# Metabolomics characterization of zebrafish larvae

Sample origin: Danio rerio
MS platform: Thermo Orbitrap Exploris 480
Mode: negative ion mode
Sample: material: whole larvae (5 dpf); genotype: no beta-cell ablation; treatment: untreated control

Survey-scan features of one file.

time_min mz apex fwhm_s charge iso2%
6.38 121.038 3.2e5 12 1 99
6.38 339.075 1.9e5 12 - -
6.38 206.093 1.8e5 9 - -
6.38 341.054 1.1e5 14 - -
6.38 73.030 7.1e4 15 - -
6.38 121.042 6.5e4 8 - -
6.38 120.999 6.1e4 10 - -
6.39 161.046 3.8e5 12 - -
6.39 278.115 1.1e5 5 - -
6.39 406.107 8.0e4 18 - -
6.39 75.036 6.5e4 12 - -
6.39 158.939 6.3e4 15 - -
6.41 887.450 2.9e5 5 2 -
6.41 189.020 1.7e5 13 - -
6.41 527.144 9.8e4 11 1 -
6.41 281.114 7.7e4 3 - -
6.41 307.049 7.1e4 13 - -
6.41 197.022 6.0e4 5 - -
6.41 296.152 5.7e4 3 - -
6.42 119.026 4.1e5 3 - -
6.42 441.080 3.8e5 10 - -
6.42 305.081 3.5e5 8 1 -
6.42 297.090 2.4e5 7 - -
6.42 287.036 8.4e4 56 - -
6.42 895.448 6.1e4 6 2 -
6.43 265.055 6.4e5 10 - -
6.43 103.022 3.7e5 12 - -
6.43 96.970 2.1e5 52 - -
6.43 235.109 6.0e4 7 - -
6.44 294.085 6.0e5 11 - -
6.44 118.023 1.2e5 12 - -
6.44 264.051 1.1e5 9 - -
6.44 178.991 9.0e4 11 - -
6.44 281.029 8.8e4 9 - -
6.44 203.036 8.1e4 9 - -
6.44 261.041 6.7e4 10 - -
6.44 219.955 6.6e4 10 - -
6.44 745.898 5.7e4 4 2 -
6.45 231.135 5.1e5 9 1 -
6.45 201.125 5.0e5 5 1 -
6.45 238.996 3.7e5 16 - -
6.45 221.958 1.0e5 8 - -
6.45 304.138 7.2e4 5 - -
6.45 283.068 6.1e4 7 - -
6.46 134.895 3.9e5 11 - -
6.46 280.085 2.8e5 6 - -
6.46 112.986 2.8e5 3 - -
6.46 319.097 1.7e5 8 1 -
6.46 136.892 1.4e5 14 - -
6.46 442.084 8.7e4 9 - -
6.46 239.044 8.3e4 5 - -
6.46 255.009 6.2e4 14 - -
6.47 203.067 5.2e5 5 1 -
6.47 223.028 1.6e5 6 - -
6.47 173.057 1.5e5 5 - -
6.47 223.002 1.3e5 12 - -
6.47 443.077 1.0e5 11 1 -
6.47 197.003 8.4e4 10 - -
6.47 194.906 8.2e4 9 - -
6.47 757.916 6.1e4 4 - -
6.47 212.149 5.7e4 5 - -
6.47 288.157 5.5e4 14 - -
6.48 250.058 6.4e5 7 - -
6.48 124.002 1.8e5 45 - -
6.48 328.045 6.4e4 27 - -
6.48 537.665 5.8e4 11 - -
6.50 132.868 2.2e5 8 - -
6.51 276.079 4.0e5 8 - -
6.51 187.072 3.5e5 9 1 -
6.51 300.135 2.1e5 15 1 -
6.51 196.090 2.0e5 10 - -
6.51 134.865 1.5e5 8 - -
6.51 175.014 1.1e5 7 - -
6.51 758.418 6.9e4 2 - -
6.52 346.089 3.7e5 6 1 -
6.52 136.863 9.0e4 7 - -
6.52 275.075 5.5e4 7 - -
6.52 866.445 5.5e4 4 1 -
6.53 229.997 7.4e4 14 - -
6.53 71.014 6.4e4 13 - -
6.53 314.063 5.6e4 14 1 -
6.54 115.004 2.6e5 6 - -
6.54 271.087 1.0e5 7 - -
6.55 89.024 5.8e5 14 - -
6.55 281.095 4.1e5 9 - -
6.55 123.902 3.0e5 21 - -
6.55 295.049 3.0e5 8 - -
6.55 216.015 8.4e4 10 - -
6.55 280.093 6.5e4 4 - -
6.55 190.036 6.2e4 10 - -
6.56 271.106 2.3e5 7 - -
6.56 274.950 2.3e5 9 1 -
6.56 228.009 8.1e4 10 - -
6.58 142.999 5.1e5 9 - -
6.58 290.945 4.7e5 9 1 -
6.58 133.016 3.6e5 5 - -
6.58 226.012 3.0e5 9 - -
6.58 376.122 1.6e5 9 - -
6.58 109.986 1.4e5 58 - -
6.58 218.030 1.2e5 7 - -
6.58 244.130 1.0e5 10 - -
6.58 236.005 1.0e5 8 - -
6.58 351.057 9.8e4 6 - -
6.58 211.002 8.5e4 10 - -
6.58 312.076 6.8e4 8 - -
6.58 294.064 6.2e4 5 - -
6.58 155.979 6.1e4 16 - -
6.59 254.015 2.5e5 13 - -
6.59 151.040 1.8e5 7 - -
6.59 258.071 1.7e5 6 - -
6.59 125.900 1.3e5 22 - -
6.59 160.044 1.2e5 7 - -
6.59 367.052 6.1e4 8 - -
6.59 312.056 5.5e4 12 - -
6.60 387.113 4.3e5 7 1 -
6.60 758.209 8.3e4 5 - -
6.61 88.004 4.4e5 16 - -
6.61 118.016 6.3e4 33 - -
6.62 355.162 2.6e5 5 1 -
6.62 217.119 1.2e5 9 - -
6.62 172.994 8.3e4 12 - -
6.62 159.030 6.6e4 20 - -
6.62 242.991 5.8e4 7 - -
6.63 210.088 3.3e5 9 - -
6.63 233.093 1.3e5 6 - -
6.63 152.123 1.3e5 8 - -
6.63 304.034 1.0e5 7 - -
6.63 273.942 5.8e4 9 - -
6.64 88.004 5.0e5 3 - -
6.64 358.119 1.0e5 9 - -
6.65 183.035 2.3e5 13 - -
6.65 188.972 8.1e4 27 - -
6.65 828.726 7.0e4 4 3 -
6.67 273.109 3.6e5 6 1 -
6.67 139.026 3.3e5 12 - -
6.67 357.082 1.6e5 9 - -
6.67 822.712 8.7e4 5 3 -
6.67 400.115 7.7e4 4 - -
6.67 285.086 7.1e4 9 - -
6.68 819.384 2.5e5 4 3 -
6.68 299.071 2.0e5 7 - -
6.68 271.070 1.4e5 7 - -
6.68 407.172 1.0e5 4 - -
6.68 132.868 9.4e4 14 - -
6.68 216.114 7.1e4 7 - -
6.68 226.066 5.5e4 6 - -
6.69 415.123 3.0e5 7 1 -
6.69 120.032 2.5e5 7 - -
6.69 204.080 1.3e5 7 - -
6.69 111.009 1.0e5 11 - -
6.69 154.026 8.9e4 7 - -
6.69 202.044 8.5e4 13 - -
6.69 307.067 5.9e4 7 - -
6.69 144.923 5.6e4 16 - -
6.70 164.061 1.3e5 7 - -
6.70 91.004 1.3e5 47 - -
6.70 810.040 9.7e4 5 3 -
6.70 462.150 8.5e4 7 - -
6.70 429.154 7.0e4 5 - -
6.70 318.082 6.8e4 8 - -
6.70 135.042 6.4e4 47 - -
6.71 147.045 6.1e5 3 1 -
6.71 473.165 4.1e5 5 1 -
6.71 237.076 1.8e5 7 - -
6.71 495.147 1.4e5 5 - -
6.71 419.118 9.7e4 7 - -
6.71 260.104 8.2e4 5 - -
6.71 183.029 7.4e4 13 - -
6.72 243.068 3.1e5 5 - -
6.72 233.078 1.9e5 10 - -
6.72 232.059 1.9e5 7 - -
6.72 201.004 1.8e5 36 1 -
6.72 169.081 1.6e5 11 - -
6.72 219.015 1.4e5 21 - -
6.72 272.056 1.4e5 7 - -
6.72 290.020 1.4e5 5 - -
6.72 173.082 1.3e5 5 - -
6.72 304.066 1.2e5 8 - -
6.72 225.057 1.1e5 5 - -
6.72 302.107 1.1e5 5 - -
6.72 100.934 1.0e5 11 - -
6.72 390.144 7.9e4 5 - -
6.72 294.038 7.1e4 7 - -
6.72 197.032 7.0e4 4 - -
6.72 368.162 6.7e4 5 - -
6.72 98.079 6.5e4 5 - -
6.72 441.100 6.4e4 7 - -
6.73 172.070 2.7e5 5 - -
6.73 260.060 2.6e5 7 1 -
6.73 146.046 2.3e5 5 - -
6.73 174.099 2.2e5 7 - -
6.73 159.066 1.7e5 6 - -
6.73 190.081 1.1e5 7 - -
6.73 386.120 1.1e5 6 - -
6.73 248.060 1.1e5 6 - -
6.73 417.139 9.0e4 3 - -
6.73 152.060 8.7e4 7 - -
6.73 216.998 8.5e4 6 - -
6.73 192.067 8.5e4 8 - -
6.73 226.115 7.8e4 8 - -
